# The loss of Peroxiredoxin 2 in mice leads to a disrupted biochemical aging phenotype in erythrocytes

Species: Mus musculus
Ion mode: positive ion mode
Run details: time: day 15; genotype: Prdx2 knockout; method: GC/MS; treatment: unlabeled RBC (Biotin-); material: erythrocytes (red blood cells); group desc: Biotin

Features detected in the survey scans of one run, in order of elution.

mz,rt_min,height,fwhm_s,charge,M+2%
79.2,5.32,1.3e5,1,-,-
66.1,5.32,1.3e5,1,-,-
117.0,5.32,1.3e5,2,-,-
115.1,5.32,1.2e5,1,-,-
89.1,5.32,1.1e5,1,-,-
114.2,5.32,9.1e4,1,-,-
56.0,5.32,8.4e4,1,-,-
145.4,5.32,7.6e4,2,-,-
52.2,5.32,7.3e4,2,-,-
55.1,5.32,7.2e4,1,-,-
53.1,5.32,6.9e4,2,-,-
63.1,5.32,6.6e4,2,-,-
113.2,5.32,6.6e4,2,-,-
58.1,5.32,6.4e4,1,-,-
116.2,5.32,6.1e4,3,-,-
146.5,5.32,2.2e5,2,-,-
57.1,5.32,1.7e5,1,-,-
103.0,5.32,1.7e5,1,-,-
59.1,5.32,1.6e5,1,-,-
51.1,5.32,1.1e5,2,-,-
70.1,5.32,1.0e5,2,-,-
189.1,5.32,6.6e4,2,-,-
74.3,5.34,8.3e4,2,-,-
341.1,5.34,7.9e4,3,-,-
96.2,5.36,7.4e4,1,-,-
95.9,5.36,7.8e4,2,-,-
144.3,5.37,2.6e5,1,-,-
202.2,5.37,1.6e5,1,1,-
146.1,5.37,1.1e5,2,-,-
59.2,5.37,1.1e5,1,-,-
145.2,5.37,8.4e4,1,-,-
120.2,5.38,7.9e4,1,-,-
84.1,5.38,6.1e4,1,-,-
205.4,5.39,7.0e4,3,-,-
242.0,5.39,6.2e4,1,-,-
267.1,5.40,7.4e4,2,-,-
340.8,5.41,7.4e4,2,-,-
276.2,5.41,2.7e5,1,1,13
245.3,5.41,2.6e5,2,-,-
130.1,5.41,2.4e5,1,-,-
220.5,5.41,1.7e5,1,-,-
133.2,5.41,1.4e5,1,-,-
144.2,5.41,1.2e5,2,-,-
216.3,5.41,7.3e4,1,-,-
132.2,5.41,6.9e4,2,-,-
119.0,5.41,6.8e4,1,-,-
187.1,5.41,6.6e4,2,-,-
151.0,5.42,2.8e5,1,-,-
206.4,5.42,2.2e5,1,-,-
205.2,5.42,2.0e5,1,-,-
191.1,5.42,2.0e5,2,-,-
100.1,5.42,2.0e5,1,-,-
131.0,5.42,1.8e5,1,-,-
247.3,5.42,1.7e5,1,-,-
59.1,5.42,1.6e5,1,-,-
252.0,5.42,1.6e5,1,1,12
232.2,5.42,1.5e5,1,-,-
116.0,5.42,1.5e5,1,-,-
76.1,5.42,1.4e5,2,-,-
173.1,5.42,1.4e5,1,-,-
209.1,5.42,1.3e5,1,1,-
145.2,5.42,1.3e5,1,-,-
168.1,5.42,1.1e5,1,-,-
189.1,5.42,1.1e5,1,-,-
190.2,5.42,1.1e5,1,-,-
246.1,5.42,1.1e5,1,-,-
170.1,5.42,1.1e5,1,-,-
131.9,5.42,9.5e4,1,-,-
117.1,5.42,9.2e4,2,-,-
193.1,5.42,9.0e4,3,-,-
204.2,5.42,7.9e4,2,-,-
155.1,5.42,7.1e4,1,1,-
174.0,5.42,7.6e4,1,-,-
204.4,5.42,7.2e4,2,-,-
341.2,5.43,7.5e4,2,-,-
112.2,5.44,7.6e4,2,-,-
57.0,5.44,1.3e5,2,-,-
188.1,5.44,9.9e4,6,-,-
97.9,5.45,1.7e5,2,-,-
55.1,5.45,8.4e4,3,-,-
54.1,5.45,7.6e4,2,-,-
59.1,5.45,7.0e4,2,-,-
86.1,5.46,1.8e5,1,-,-
98.2,5.46,1.6e5,3,-,-
85.5,5.46,1.1e5,2,-,-
83.7,5.46,8.2e4,1,-,-
149.2,5.46,7.6e4,5,-,-
211.2,5.48,9.2e4,2,-,-
210.6,5.48,1.5e5,1,-,-
58.1,5.48,1.1e5,4,-,-
130.8,5.49,6.9e4,1,-,-
191.8,5.49,7.1e4,2,-,-
102.2,5.52,8.7e4,1,-,-
281.1,5.53,1.6e5,6,-,-
392.1,5.55,1.8e5,1,-,-
168.0,5.56,1.1e5,1,-,-
151.2,5.56,1.0e5,1,-,-
211.2,5.56,6.8e4,2,1,-
100.1,5.56,2.4e5,1,-,-
220.2,5.56,2.4e5,1,-,-
